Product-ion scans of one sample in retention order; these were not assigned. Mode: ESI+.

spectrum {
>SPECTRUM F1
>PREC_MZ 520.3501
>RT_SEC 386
MZ	relative abundance
86.099	4.6
104.110	24.9
125.003	7.7
184.077	100.0
185.080	5.8
502.337	4.5
520.350	16.1
}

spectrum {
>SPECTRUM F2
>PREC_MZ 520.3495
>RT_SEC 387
MZ	relative abundance
86.097	4.4
104.109	16.2
125.003	6.0
184.077	100.0
313.281	5.2
339.295	4.5
433.236	8.0
502.347	4.1
520.348	12.7
}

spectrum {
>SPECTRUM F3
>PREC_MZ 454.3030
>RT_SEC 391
MZ	relative abundance
155.013	7.8
282.284	14.6
313.280	100.0
314.283	27.5
}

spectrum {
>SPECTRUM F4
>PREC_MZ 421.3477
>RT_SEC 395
MZ	relative abundance
126.055	33.5
296.301	62.1
297.305	15.1
318.283	54.0
319.286	13.2
363.341	100.0
364.344	26.8
421.347	51.9
}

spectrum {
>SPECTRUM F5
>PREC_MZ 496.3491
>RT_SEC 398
MZ	relative abundance
86.098	4.1
104.109	21.6
125.002	5.6
184.077	100.0
185.080	6.3
313.280	5.4
478.337	5.5
496.348	18.0
}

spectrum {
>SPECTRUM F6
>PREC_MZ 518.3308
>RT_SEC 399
MZ	relative abundance
104.110	27.9
146.985	20.9
184.077	4.9
228.973	4.0
313.279	20.9
314.283	4.8
425.195	6.7
443.206	4.3
459.256	100.0
460.259	21.2
518.330	10.0
}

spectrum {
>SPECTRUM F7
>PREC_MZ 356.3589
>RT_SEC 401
MZ	relative abundance
106.092	3.5
264.273	4.1
338.350	10.0
356.358	100.0
}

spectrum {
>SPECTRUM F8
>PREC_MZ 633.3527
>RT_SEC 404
MZ	relative abundance
142.940	18.2
339.163	100.0
340.167	22.4
}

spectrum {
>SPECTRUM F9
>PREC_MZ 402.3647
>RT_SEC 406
MZ	relative abundance
85.030	100.0
95.089	8.9
123.118	4.2
144.105	19.3
147.125	4.8
184.078	4.8
239.239	6.0
283.268	46.3
284.272	8.9
285.272	4.3
296.303	27.2
297.303	21.9
341.276	19.3
342.279	5.4
400.347	95.4
402.364	11.2
}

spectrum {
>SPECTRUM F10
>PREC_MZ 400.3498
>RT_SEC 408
MZ	relative abundance
85.030	64.1
85.104	5.5
144.103	14.2
239.239	6.6
283.271	24.0
296.300	100.0
297.301	13.1
310.314	46.8
311.319	10.2
339.165	17.1
341.273	10.9
342.273	5.0
400.350	44.6
}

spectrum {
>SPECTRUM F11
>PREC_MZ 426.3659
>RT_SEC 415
MZ	relative abundance
85.031	25.0
322.316	100.0
323.317	30.3
324.322	6.0
426.367	20.1
}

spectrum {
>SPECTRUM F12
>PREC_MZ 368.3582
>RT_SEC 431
MZ	relative abundance
85.103	4.0
123.082	4.4
309.284	100.0
310.289	15.7
324.332	28.5
325.334	11.4
368.359	7.4
}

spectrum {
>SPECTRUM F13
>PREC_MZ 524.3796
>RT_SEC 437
MZ	relative abundance
86.099	4.4
104.109	23.6
125.002	5.8
184.077	100.0
185.080	6.0
506.368	5.4
524.379	18.4
}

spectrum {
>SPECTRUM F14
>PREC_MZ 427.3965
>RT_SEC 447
MZ	relative abundance
184.076	9.5
311.301	5.8
324.331	100.0
325.335	27.0
338.348	18.3
339.352	6.2
}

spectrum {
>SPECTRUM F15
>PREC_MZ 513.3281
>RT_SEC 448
MZ	relative abundance
98.986	5.4
155.013	13.0
173.023	6.0
341.310	100.0
342.314	30.1
}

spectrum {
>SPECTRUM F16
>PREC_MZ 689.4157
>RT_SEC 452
MZ	relative abundance
142.940	19.9
184.076	18.1
367.195	100.0
368.196	18.4
369.191	6.2
385.203	4.2
547.476	10.5
548.515	5.3
550.528	7.3
552.545	9.5
}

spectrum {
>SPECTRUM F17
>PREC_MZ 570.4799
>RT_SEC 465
MZ	relative abundance
153.097	4.9
215.131	95.9
216.132	10.0
300.295	5.9
311.299	100.0
312.302	25.7
368.354	11.0
477.240	7.6
495.241	5.8
568.470	7.6
570.482	24.5
}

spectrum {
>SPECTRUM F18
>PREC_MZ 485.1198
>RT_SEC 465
MZ	relative abundance
124.939	27.9
142.949	6.9
184.076	7.4
198.974	6.7
263.056	7.4
319.117	17.5
375.170	8.8
465.241	100.0
466.248	15.4
483.250	28.8
485.117	16.1
}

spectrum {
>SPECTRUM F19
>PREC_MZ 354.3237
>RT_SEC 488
MZ	relative abundance
75.028	5.0
82.066	4.9
86.097	6.6
98.983	6.2
125.003	24.7
126.006	5.1
184.076	100.0
185.079	10.9
262.258	51.7
263.261	20.7
264.272	29.9
265.281	4.4
}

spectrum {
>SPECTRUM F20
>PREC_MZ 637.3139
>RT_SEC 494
MZ	relative abundance
147.119	7.5
239.051	6.2
337.029	37.0
393.092	29.5
394.093	5.7
469.123	8.8
525.188	43.3
526.195	8.7
581.250	100.0
582.253	35.6
583.253	5.8
634.452	5.3
637.312	29.3
}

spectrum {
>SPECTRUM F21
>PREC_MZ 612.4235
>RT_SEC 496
MZ	relative abundance
104.111	3.7
184.077	5.4
278.249	3.2
356.226	7.0
374.238	5.8
425.404	7.5
594.457	5.2
609.479	6.4
612.420	100.0
}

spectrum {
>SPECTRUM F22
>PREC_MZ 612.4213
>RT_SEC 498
MZ	relative abundance
104.106	6.7
184.076	47.3
282.277	6.1
374.241	9.7
389.260	5.2
425.406	13.5
594.447	9.2
609.477	15.2
609.562	9.1
612.420	100.0
}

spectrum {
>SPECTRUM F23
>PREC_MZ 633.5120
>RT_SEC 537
MZ	relative abundance
184.073	6.7
223.070	3.7
225.047	8.1
283.266	7.1
285.013	4.3
287.009	4.1
299.067	9.4
301.064	5.2
355.073	8.0
356.073	11.7
357.073	17.7
358.070	5.2
359.067	3.4
360.034	4.1
361.031	4.8
373.104	3.9
383.317	8.7
405.304	4.3
411.351	9.6
433.337	7.1
434.331	4.7
439.383	3.3
467.419	8.5
468.416	4.1
489.399	5.9
494.466	4.4
631.570	3.4
633.512	100.0
}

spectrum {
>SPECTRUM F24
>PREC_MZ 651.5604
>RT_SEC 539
MZ	relative abundance
115.091	1.6
255.122	1.3
264.269	2.9
282.279	5.5
284.298	4.9
300.292	1.7
311.295	2.3
620.420	1.9
632.644	7.0
633.640	3.3
638.615	3.3
648.487	1.6
648.573	2.4
651.561	100.0
}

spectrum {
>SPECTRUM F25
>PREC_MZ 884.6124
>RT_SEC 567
MZ	relative abundance
184.075	1.2
264.271	0.6
283.021	1.5
884.613	100.0
}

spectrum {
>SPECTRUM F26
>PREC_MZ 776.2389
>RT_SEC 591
MZ	relative abundance
73.048	5.6
149.046	8.4
167.056	6.5
184.075	60.4
223.065	33.7
224.066	7.4
225.046	11.4
267.002	10.3
281.054	16.7
285.012	24.6
286.012	6.1
297.086	8.5
299.064	39.9
300.064	12.4
301.061	6.6
341.022	16.0
355.073	100.0
356.074	34.3
357.071	21.7
359.031	32.2
360.033	11.7
361.027	5.6
371.105	33.5
372.105	9.9
373.097	7.3
429.092	21.4
430.091	9.6
445.124	8.6
}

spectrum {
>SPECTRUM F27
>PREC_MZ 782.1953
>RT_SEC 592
MZ	relative abundance
184.075	100.0
355.074	4.5
356.074	4.4
357.069	9.7
358.073	5.2
782.194	64.9
}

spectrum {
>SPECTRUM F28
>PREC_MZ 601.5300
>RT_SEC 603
MZ	relative abundance
123.041	1.4
255.232	2.4
268.299	1.7
283.266	23.7
284.264	6.0
311.297	21.3
312.298	2.3
598.904	1.4
599.508	1.9
601.530	100.0
}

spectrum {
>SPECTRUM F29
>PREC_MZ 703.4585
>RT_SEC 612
MZ	relative abundance
164.008	7.1
184.075	100.0
185.078	6.1
265.256	5.4
283.261	8.4
297.283	5.5
299.258	4.2
355.076	5.2
523.475	4.3
524.481	4.1
545.465	4.3
563.508	65.9
564.508	23.7
667.242	6.8
700.424	7.6
700.486	4.3
701.437	5.6
701.565	6.6
703.463	24.9
}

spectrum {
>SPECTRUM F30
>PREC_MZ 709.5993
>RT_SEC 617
MZ	relative abundance
184.075	13.0
185.080	2.3
328.321	2.8
646.549	3.3
707.167	4.8
707.375	2.0
707.492	3.6
709.600	100.0
}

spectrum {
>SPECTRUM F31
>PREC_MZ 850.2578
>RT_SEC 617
MZ	relative abundance
149.046	7.6
223.065	21.0
224.067	5.6
225.046	10.2
267.002	8.9
281.053	13.5
285.012	25.8
286.014	5.7
297.085	7.9
299.064	31.0
300.063	8.7
301.061	5.8
341.021	16.7
355.072	100.0
356.074	33.7
357.071	22.1
359.031	30.3
360.030	7.9
361.031	5.8
371.103	34.2
372.104	16.1
373.099	8.3
429.092	22.0
430.092	11.5
431.090	6.3
445.123	9.4
446.123	5.4
848.697	6.1
}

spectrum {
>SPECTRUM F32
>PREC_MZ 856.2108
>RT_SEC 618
MZ	relative abundance
224.065	5.8
281.053	5.5
285.012	5.4
286.010	5.0
299.065	8.8
301.060	5.1
341.020	3.9
342.023	4.0
355.073	20.3
356.072	23.5
357.072	18.2
358.073	10.4
359.031	12.3
360.030	4.4
361.031	7.6
371.104	9.5
372.105	8.0
373.096	7.0
431.090	8.7
432.090	6.2
447.116	3.9
679.685	3.6
686.613	5.7
688.617	4.7
689.630	4.1
718.483	5.3
794.515	12.2
856.210	100.0
}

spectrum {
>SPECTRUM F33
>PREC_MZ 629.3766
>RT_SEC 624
MZ	relative abundance
237.109	3.0
250.250	2.0
251.123	2.0
253.142	1.9
283.263	2.0
321.329	5.6
355.068	2.4
357.066	2.0
585.532	10.2
586.540	6.4
626.462	2.0
627.491	2.1
627.540	8.2
629.376	100.0
}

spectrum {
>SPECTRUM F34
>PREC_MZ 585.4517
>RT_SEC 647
MZ	relative abundance
195.101	6.1
197.083	7.2
281.141	6.1
353.202	5.7
582.514	6.4
583.316	6.6
585.450	100.0
}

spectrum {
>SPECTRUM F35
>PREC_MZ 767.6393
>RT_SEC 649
MZ	relative abundance
120.967	1.1
164.008	3.1
264.275	1.7
337.277	1.2
574.559	1.5
625.514	1.4
648.840	1.1
723.510	1.2
764.525	1.7
765.517	1.6
765.625	1.3
767.641	100.0
}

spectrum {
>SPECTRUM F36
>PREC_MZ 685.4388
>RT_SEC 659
MZ	relative abundance
562.519	0.8
685.438	100.0
}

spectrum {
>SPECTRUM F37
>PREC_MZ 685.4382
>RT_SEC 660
MZ	relative abundance
685.438	100.0
}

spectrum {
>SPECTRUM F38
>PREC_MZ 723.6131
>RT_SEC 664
MZ	relative abundance
685.439	100.0
686.441	34.0
687.441	6.2
723.614	81.3
}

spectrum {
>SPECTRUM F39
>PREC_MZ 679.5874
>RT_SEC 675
MZ	relative abundance
123.042	0.8
264.265	0.7
280.268	0.8
676.631	1.3
677.443	2.8
677.492	1.6
677.586	0.8
677.619	1.2
679.586	100.0
}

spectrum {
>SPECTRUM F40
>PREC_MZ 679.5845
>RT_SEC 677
MZ	relative abundance
280.267	0.7
615.493	0.6
677.417	0.5
677.473	0.6
679.586	100.0
}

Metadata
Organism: Homo sapiens
Instrument: maXis
Material: saliva
Treatment: after tooth brushing
Extract: methanol
Time: time point 9
Project: SEED - Saliva Metabolomics
